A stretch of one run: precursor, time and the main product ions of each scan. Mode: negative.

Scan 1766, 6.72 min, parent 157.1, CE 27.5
MINOR (up to 5%): 95.0,97.0,99.0,100.9,111.0,114.0,138.0
INTERMEDIATE (5 to 30%): 112.9,139.0
DOMINANT (over 30%): 157.0

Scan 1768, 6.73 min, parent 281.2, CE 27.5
MINOR (up to 5%): 150.1
INTERMEDIATE (5 to 30%): 236.4,257.9,259.1,260.2,263.7,272.0,272.6,281.2
DOMINANT (over 30%): 237.0,263.0

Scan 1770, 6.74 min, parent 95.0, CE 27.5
INTERMEDIATE (5 to 30%): 94.2
DOMINANT (over 30%): 95.0

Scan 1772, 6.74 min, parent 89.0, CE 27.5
MINOR (up to 5%): 71.2
DOMINANT (over 30%): 88.9

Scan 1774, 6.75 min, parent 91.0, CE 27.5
MINOR (up to 5%): 59.0,89.1
INTERMEDIATE (5 to 30%): 71.0
DOMINANT (over 30%): 90.9

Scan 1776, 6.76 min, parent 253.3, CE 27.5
MINOR (up to 5%): 225.0,231.7
INTERMEDIATE (5 to 30%): 208.4,209.1,230.9,233.4,235.9,238.0
DOMINANT (over 30%): 234.9,253.2

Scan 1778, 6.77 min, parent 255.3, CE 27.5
INTERMEDIATE (5 to 30%): 194.9,196.9,211.1,213.9,219.1,232.4,234.0,237.9,247.1,253.8
DOMINANT (over 30%): 236.5,237.1,246.2,255.1

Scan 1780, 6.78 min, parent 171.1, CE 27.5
MINOR (up to 5%): 98.4,99.1,109.1,112.1,125.1,128.0,139.0,152.0,154.2
INTERMEDIATE (5 to 30%): 127.0,153.0
DOMINANT (over 30%): 171.1

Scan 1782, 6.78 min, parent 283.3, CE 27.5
INTERMEDIATE (5 to 30%): 111.0,212.0,237.2,258.0,260.3,261.0,264.1,283.6
DOMINANT (over 30%): 221.5,238.8,257.1,265.1,273.2,273.9

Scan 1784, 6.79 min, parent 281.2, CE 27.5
INTERMEDIATE (5 to 30%): 223.2,251.2,253.1,255.7,262.0,263.9,265.0,266.0,272.5
DOMINANT (over 30%): 237.0,259.7,263.0,271.8,281.1

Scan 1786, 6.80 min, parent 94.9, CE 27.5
INTERMEDIATE (5 to 30%): 94.0
DOMINANT (over 30%): 94.9

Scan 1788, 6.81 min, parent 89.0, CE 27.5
MINOR (up to 5%): 71.0
DOMINANT (over 30%): 89.0

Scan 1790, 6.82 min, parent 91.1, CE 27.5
MINOR (up to 5%): 88.9
INTERMEDIATE (5 to 30%): 59.0,71.0
DOMINANT (over 30%): 90.9

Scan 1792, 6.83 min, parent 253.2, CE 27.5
INTERMEDIATE (5 to 30%): 209.1,231.0,233.9,235.9,239.9,243.1,244.2
DOMINANT (over 30%): 234.9,253.2

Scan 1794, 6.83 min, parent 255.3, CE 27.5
MINOR (up to 5%): 193.3
INTERMEDIATE (5 to 30%): 210.0,210.9,232.1,232.9,233.9,236.1,238.1,239.0,242.3,246.8
DOMINANT (over 30%): 237.0,245.7,255.2

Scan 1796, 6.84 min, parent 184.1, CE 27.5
INTERMEDIATE (5 to 30%): 68.8,91.8,98.2,114.1,122.9,155.1
DOMINANT (over 30%): 89.0,109.1,124.9,139.1,140.0,141.1,165.1,166.0

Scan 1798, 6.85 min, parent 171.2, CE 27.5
MINOR (up to 5%): 98.9,109.0,111.1,126.2,139.1,143.3,144.1,152.1,153.9,160.8
INTERMEDIATE (5 to 30%): 125.0,127.0,153.1
DOMINANT (over 30%): 171.1

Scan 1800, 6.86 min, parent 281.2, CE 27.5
INTERMEDIATE (5 to 30%): 235.0,236.4,237.9,239.3,257.9,263.0,264.2,266.8
DOMINANT (over 30%): 237.2,259.2,260.0,262.2,271.7,280.9

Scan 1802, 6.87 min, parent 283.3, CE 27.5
INTERMEDIATE (5 to 30%): 157.2,165.3,181.1,238.3,260.5,263.8,266.1,269.3,274.8
DOMINANT (over 30%): 239.1,261.7,265.1,273.8,283.1

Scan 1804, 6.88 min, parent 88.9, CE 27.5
MINOR (up to 5%): 88.1
DOMINANT (over 30%): 89.0

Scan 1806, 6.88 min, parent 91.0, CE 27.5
MINOR (up to 5%): 58.9,89.0
INTERMEDIATE (5 to 30%): 71.0
DOMINANT (over 30%): 90.9

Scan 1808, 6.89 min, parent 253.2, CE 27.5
INTERMEDIATE (5 to 30%): 209.0,226.9,231.0,231.8,233.9,235.9,243.1,244.1,244.9,253.1
DOMINANT (over 30%): 234.8

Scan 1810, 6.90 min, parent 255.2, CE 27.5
MINOR (up to 5%): 112.9,192.3,211.0
INTERMEDIATE (5 to 30%): 194.9,208.9,212.1,226.4,229.0,231.9,233.6,245.8
DOMINANT (over 30%): 236.1,237.0,255.2

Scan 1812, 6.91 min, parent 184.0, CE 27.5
INTERMEDIATE (5 to 30%): 97.0,100.6,109.0,111.0,120.9,137.2,139.9,155.2,156.0,167.2
DOMINANT (over 30%): 89.0,139.0,141.0,165.0

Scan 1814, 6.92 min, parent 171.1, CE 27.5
MINOR (up to 5%): 74.8,87.1,108.8,125.1,126.1,137.0,138.9,143.0,158.9
INTERMEDIATE (5 to 30%): 127.1,152.3,153.0,154.0
DOMINANT (over 30%): 171.0

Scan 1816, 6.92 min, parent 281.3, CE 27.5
INTERMEDIATE (5 to 30%): 111.2,198.1,238.1,249.1,272.9
DOMINANT (over 30%): 236.7,258.6,259.8,262.3,263.3,268.8,271.4,272.2,281.4

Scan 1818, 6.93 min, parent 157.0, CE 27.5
MINOR (up to 5%): 59.0,100.9,106.8,110.9,112.1,114.2,127.2,128.0,138.0,148.0,148.9
INTERMEDIATE (5 to 30%): 112.9,139.0
DOMINANT (over 30%): 157.0

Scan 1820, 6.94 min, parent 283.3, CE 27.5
INTERMEDIATE (5 to 30%): 195.1,256.8,261.0,261.9,262.6,265.1,266.4,267.5,273.0,283.3
DOMINANT (over 30%): 238.8,239.9,274.0,274.8

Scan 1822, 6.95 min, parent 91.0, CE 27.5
MINOR (up to 5%): 88.9
INTERMEDIATE (5 to 30%): 59.0,71.0
DOMINANT (over 30%): 91.0

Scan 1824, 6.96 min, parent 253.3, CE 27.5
MINOR (up to 5%): 182.0,235.9
INTERMEDIATE (5 to 30%): 193.2,208.9,230.3,231.1,234.1,253.3
DOMINANT (over 30%): 235.0,243.9,244.6

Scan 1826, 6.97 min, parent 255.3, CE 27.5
MINOR (up to 5%): 193.2,237.9
INTERMEDIATE (5 to 30%): 163.4,210.9,225.0,233.3,234.0,235.8,241.3,246.3,246.9
DOMINANT (over 30%): 237.0,245.7,255.3

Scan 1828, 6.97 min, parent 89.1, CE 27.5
INTERMEDIATE (5 to 30%): 87.9
DOMINANT (over 30%): 88.9

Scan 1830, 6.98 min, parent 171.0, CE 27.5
MINOR (up to 5%): 75.0,109.1,113.1,121.9,142.3,143.0,148.9,154.1,161.9
INTERMEDIATE (5 to 30%): 124.8,127.0,151.8,153.1
DOMINANT (over 30%): 171.2

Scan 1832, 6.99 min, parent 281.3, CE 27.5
INTERMEDIATE (5 to 30%): 209.9,219.2,236.0,236.7,237.8,263.2
DOMINANT (over 30%): 258.3,259.1,260.1,264.6,271.2,271.9,273.1,281.4

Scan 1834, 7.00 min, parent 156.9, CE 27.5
MINOR (up to 5%): 101.0,110.9,113.9,129.0,138.1,139.0
INTERMEDIATE (5 to 30%): 112.9
DOMINANT (over 30%): 157.0

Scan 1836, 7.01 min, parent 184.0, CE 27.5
INTERMEDIATE (5 to 30%): 69.0,101.0,109.0,122.8,140.1,141.1,154.3,164.5,166.0,167.3
DOMINANT (over 30%): 88.9,139.0,155.0,165.1

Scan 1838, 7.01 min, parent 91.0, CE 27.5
MINOR (up to 5%): 89.0
INTERMEDIATE (5 to 30%): 59.0,70.9
DOMINANT (over 30%): 91.0

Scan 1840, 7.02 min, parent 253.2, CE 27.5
MINOR (up to 5%): 154.6,209.2,210.4
INTERMEDIATE (5 to 30%): 208.5,229.9,231.1,232.0,233.9,240.6,243.2,245.0,253.0
DOMINANT (over 30%): 235.0,244.0

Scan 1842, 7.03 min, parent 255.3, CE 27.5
INTERMEDIATE (5 to 30%): 213.1,214.1,234.1,236.3,238.1,242.4,243.3,246.1,246.9
DOMINANT (over 30%): 211.0,232.4,237.0,245.3,255.4

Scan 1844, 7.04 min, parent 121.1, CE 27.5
MINOR (up to 5%): 76.9
DOMINANT (over 30%): 120.9

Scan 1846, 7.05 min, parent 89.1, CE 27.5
INTERMEDIATE (5 to 30%): 88.1
DOMINANT (over 30%): 89.0

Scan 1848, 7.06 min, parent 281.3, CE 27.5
MINOR (up to 5%): 208.8,236.0,262.3,266.4
INTERMEDIATE (5 to 30%): 237.1,250.3,258.6,259.7,264.2,267.1,279.4
DOMINANT (over 30%): 263.4,271.7,272.7

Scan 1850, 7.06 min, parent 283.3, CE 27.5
INTERMEDIATE (5 to 30%): 134.0,153.9,219.4,240.1,252.2,261.5,264.3,274.9
DOMINANT (over 30%): 238.9,260.4,265.1,273.4,274.2,283.1

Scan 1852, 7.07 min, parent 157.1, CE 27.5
MINOR (up to 5%): 99.0,100.9,111.1,112.0,114.1,124.8,127.0,128.2,128.9,140.0
INTERMEDIATE (5 to 30%): 113.0,139.1
DOMINANT (over 30%): 157.0

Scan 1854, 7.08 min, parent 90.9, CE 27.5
MINOR (up to 5%): 89.0
INTERMEDIATE (5 to 30%): 59.0,70.9
DOMINANT (over 30%): 90.9

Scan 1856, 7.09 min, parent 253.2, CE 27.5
MINOR (up to 5%): 169.1
INTERMEDIATE (5 to 30%): 101.1,179.2,208.9,236.0,237.5,243.3,244.1,244.8
DOMINANT (over 30%): 230.7,233.9,235.0,253.2

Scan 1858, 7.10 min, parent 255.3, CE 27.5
MINOR (up to 5%): 209.0,241.5
INTERMEDIATE (5 to 30%): 193.1,210.1,212.1,232.8,236.1,238.1,243.2,245.3,246.9
DOMINANT (over 30%): 233.9,237.0,255.3

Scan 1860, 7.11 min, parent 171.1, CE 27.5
MINOR (up to 5%): 74.9,109.1,124.3,125.0,126.1,141.2,154.1,162.2,163.0
INTERMEDIATE (5 to 30%): 149.9,151.9,153.0
DOMINANT (over 30%): 127.0,171.1

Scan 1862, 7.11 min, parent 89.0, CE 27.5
INTERMEDIATE (5 to 30%): 88.0
DOMINANT (over 30%): 89.0

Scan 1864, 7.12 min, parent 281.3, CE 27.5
MINOR (up to 5%): 166.8,225.1,237.4
INTERMEDIATE (5 to 30%): 220.3,258.8,259.5,265.2,268.7,271.4,281.3
DOMINANT (over 30%): 262.8,272.1,272.8

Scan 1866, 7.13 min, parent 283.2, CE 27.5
INTERMEDIATE (5 to 30%): 193.1,221.3,257.0,258.2,260.8,283.0
DOMINANT (over 30%): 238.9,240.0,260.0,263.9,264.9,271.0,273.2,274.2

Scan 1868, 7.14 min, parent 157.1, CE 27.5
MINOR (up to 5%): 95.0,110.9,114.0,128.9,138.0,142.0,149.0
INTERMEDIATE (5 to 30%): 113.0,139.1
DOMINANT (over 30%): 157.0

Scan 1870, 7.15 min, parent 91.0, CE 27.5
MINOR (up to 5%): 89.0
INTERMEDIATE (5 to 30%): 58.9,71.0
DOMINANT (over 30%): 91.0

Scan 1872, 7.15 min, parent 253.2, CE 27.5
MINOR (up to 5%): 139.3,240.2
INTERMEDIATE (5 to 30%): 178.7,206.9,209.0,231.1,233.9,236.0,243.1
DOMINANT (over 30%): 234.9,244.1,253.0

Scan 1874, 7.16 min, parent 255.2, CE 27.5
INTERMEDIATE (5 to 30%): 193.2,223.3,225.2,232.3,233.2,238.9,242.1
DOMINANT (over 30%): 210.8,234.0,236.0,237.0,245.6,246.5,255.2

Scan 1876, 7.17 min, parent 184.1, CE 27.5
INTERMEDIATE (5 to 30%): 57.0,101.2,109.0,121.1,140.0,141.1,155.0,163.2,165.9,175.0,184.3
DOMINANT (over 30%): 89.0,139.0,165.1

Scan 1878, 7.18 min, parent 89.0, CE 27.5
INTERMEDIATE (5 to 30%): 88.1
DOMINANT (over 30%): 89.0

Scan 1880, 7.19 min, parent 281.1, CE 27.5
DOMINANT (over 30%): 193.2,220.3,236.8,238.3,258.1,260.0,262.1,263.3,264.0,269.1,271.0,271.7,272.7,280.9

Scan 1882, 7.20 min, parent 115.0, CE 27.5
MINOR (up to 5%): 70.9,86.9,97.0
DOMINANT (over 30%): 115.0

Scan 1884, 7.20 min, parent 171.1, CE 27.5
MINOR (up to 5%): 75.0,99.1,112.9,125.3,126.4,139.1
INTERMEDIATE (5 to 30%): 109.0,143.2,150.0,152.0,153.1,154.1
DOMINANT (over 30%): 127.0,171.0

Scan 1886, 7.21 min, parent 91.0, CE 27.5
MINOR (up to 5%): 88.9
INTERMEDIATE (5 to 30%): 59.0,70.9
DOMINANT (over 30%): 91.0

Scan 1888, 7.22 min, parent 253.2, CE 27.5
MINOR (up to 5%): 223.2,225.1,231.8
INTERMEDIATE (5 to 30%): 208.7,221.2,226.2,230.9,233.0,233.8,236.1,244.0,253.1
DOMINANT (over 30%): 235.0,243.1

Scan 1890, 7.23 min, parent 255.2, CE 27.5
INTERMEDIATE (5 to 30%): 211.1,223.1,226.0,232.0,234.1,238.1,247.4,251.0
DOMINANT (over 30%): 233.4,236.0,237.0,245.1,246.0,255.1

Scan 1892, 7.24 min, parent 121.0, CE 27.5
MINOR (up to 5%): 77.0,101.1
DOMINANT (over 30%): 120.9

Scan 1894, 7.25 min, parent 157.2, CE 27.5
MINOR (up to 5%): 85.0,95.1,100.9,111.9,115.1,126.1,127.9,136.0
INTERMEDIATE (5 to 30%): 113.0,139.0
DOMINANT (over 30%): 157.1

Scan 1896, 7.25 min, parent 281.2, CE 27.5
INTERMEDIATE (5 to 30%): 95.2,191.2,236.0,237.2,238.0,245.6,258.8,261.8,263.7
DOMINANT (over 30%): 263.0,271.3,272.0,273.0,281.4

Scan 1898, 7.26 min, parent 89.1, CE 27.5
INTERMEDIATE (5 to 30%): 87.9
DOMINANT (over 30%): 89.0

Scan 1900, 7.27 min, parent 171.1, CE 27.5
MINOR (up to 5%): 99.0,137.3,138.9,142.1,143.3,150.0,154.0,162.9
INTERMEDIATE (5 to 30%): 125.1,126.1,127.2,152.0,153.0
DOMINANT (over 30%): 171.0

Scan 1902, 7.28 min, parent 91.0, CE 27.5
MINOR (up to 5%): 59.0
INTERMEDIATE (5 to 30%): 70.9,89.0
DOMINANT (over 30%): 90.9

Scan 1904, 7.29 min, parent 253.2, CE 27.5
INTERMEDIATE (5 to 30%): 207.3,225.1,230.7,231.6,236.1,240.1,240.9,242.8
DOMINANT (over 30%): 208.8,234.2,235.0,243.8,244.6,253.5

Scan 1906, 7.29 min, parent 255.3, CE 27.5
MINOR (up to 5%): 243.0
INTERMEDIATE (5 to 30%): 182.9,194.3,210.8,222.0,232.4,233.3,234.1,235.9
DOMINANT (over 30%): 236.9,238.2,245.8,246.9,255.4

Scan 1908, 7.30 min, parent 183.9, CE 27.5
MINOR (up to 5%): 135.0
INTERMEDIATE (5 to 30%): 69.0,89.0,95.9,101.2,108.8,125.2,136.1,139.9,152.8,155.3,156.4
DOMINANT (over 30%): 139.0,165.0

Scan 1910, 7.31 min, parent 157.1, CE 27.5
MINOR (up to 5%): 59.0,69.0,85.1,99.1,101.1,111.0,112.3,127.2,129.0,139.9
INTERMEDIATE (5 to 30%): 113.0,139.1
DOMINANT (over 30%): 157.1

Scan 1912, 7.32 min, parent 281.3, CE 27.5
INTERMEDIATE (5 to 30%): 153.2,165.3,189.0,237.1,254.1,264.3,266.1,280.9
DOMINANT (over 30%): 258.3,259.1,262.8,271.0,272.1,272.9

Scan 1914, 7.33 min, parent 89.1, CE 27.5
INTERMEDIATE (5 to 30%): 88.0
DOMINANT (over 30%): 88.9

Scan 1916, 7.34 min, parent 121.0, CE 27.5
MINOR (up to 5%): 101.1
DOMINANT (over 30%): 120.9

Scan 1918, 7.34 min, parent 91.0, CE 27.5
MINOR (up to 5%): 74.9,88.8
INTERMEDIATE (5 to 30%): 59.0,70.9
DOMINANT (over 30%): 90.9

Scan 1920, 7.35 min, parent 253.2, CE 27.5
MINOR (up to 5%): 238.8,240.0
INTERMEDIATE (5 to 30%): 192.1,196.2,209.0,221.6,230.9,231.8,233.9,240.9,253.4
DOMINANT (over 30%): 235.0,243.5,244.9

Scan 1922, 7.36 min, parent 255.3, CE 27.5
INTERMEDIATE (5 to 30%): 167.2,194.3,210.3,221.9,236.2,238.1,246.5
DOMINANT (over 30%): 232.2,233.9,237.0,245.8,255.2

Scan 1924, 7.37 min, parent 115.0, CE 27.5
MINOR (up to 5%): 58.9,71.0,97.1
DOMINANT (over 30%): 115.0

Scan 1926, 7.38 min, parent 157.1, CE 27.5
MINOR (up to 5%): 83.0,95.1,101.1,111.3,112.3,116.9,127.1,129.0,138.0,140.1
INTERMEDIATE (5 to 30%): 113.0,139.2
DOMINANT (over 30%): 157.1

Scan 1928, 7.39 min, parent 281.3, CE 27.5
INTERMEDIATE (5 to 30%): 225.2,251.1,252.9,255.0,262.1,264.2,267.7,281.2
DOMINANT (over 30%): 236.9,258.9,260.1,263.2,268.7,271.8

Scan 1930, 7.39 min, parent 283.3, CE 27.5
INTERMEDIATE (5 to 30%): 221.1,239.9,258.1,262.0,265.9,266.9,269.3,283.1
DOMINANT (over 30%): 238.9,261.0,264.1,265.0,273.7,274.6

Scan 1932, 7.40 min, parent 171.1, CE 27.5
MINOR (up to 5%): 99.2,109.1,113.0,141.1,143.1,151.4,159.0,162.9
INTERMEDIATE (5 to 30%): 124.9
DOMINANT (over 30%): 127.0,153.1,171.1

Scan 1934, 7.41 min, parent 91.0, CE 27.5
MINOR (up to 5%): 88.8
INTERMEDIATE (5 to 30%): 59.0,70.9
DOMINANT (over 30%): 91.0

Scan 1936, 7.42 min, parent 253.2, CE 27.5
INTERMEDIATE (5 to 30%): 160.6,179.0,209.2,221.4,229.9,230.6,231.5,232.7,234.2,242.8,244.9,253.3
DOMINANT (over 30%): 235.0,243.9

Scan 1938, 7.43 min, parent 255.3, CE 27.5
INTERMEDIATE (5 to 30%): 137.2,195.0,211.1,223.4,225.1,232.3,238.1,242.8,247.0
DOMINANT (over 30%): 233.1,236.0,236.9,246.1,255.2

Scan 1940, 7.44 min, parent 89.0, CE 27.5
INTERMEDIATE (5 to 30%): 88.1
DOMINANT (over 30%): 89.0

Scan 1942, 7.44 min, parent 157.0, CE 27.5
MINOR (up to 5%): 58.9,82.9,97.1,98.2,100.9,111.1,126.9,128.8,139.0
INTERMEDIATE (5 to 30%): 113.0
DOMINANT (over 30%): 156.9

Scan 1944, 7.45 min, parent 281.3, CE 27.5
INTERMEDIATE (5 to 30%): 217.2,223.0,238.0,260.0,263.2,264.2,269.1,272.3,273.0,279.7
DOMINANT (over 30%): 236.9,258.7,262.2,271.4

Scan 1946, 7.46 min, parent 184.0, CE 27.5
INTERMEDIATE (5 to 30%): 57.1,91.9,96.8,101.2,109.1,121.0,137.1,139.9,153.9,155.2,166.0
DOMINANT (over 30%): 89.0,139.0,165.0

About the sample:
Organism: Rattus norvegicus
Acquired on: Thermo Q Exactive Orbitrap
Study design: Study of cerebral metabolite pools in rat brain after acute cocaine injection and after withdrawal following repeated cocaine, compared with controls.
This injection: material: brain tissue; method: negative mode, reversed phase C18-PFP; chromatography: Reversed phase; ACE Excel 2 C18-PFP (100 x 2.1mm, 2um)
Title: Cocaine administration and withdrawal
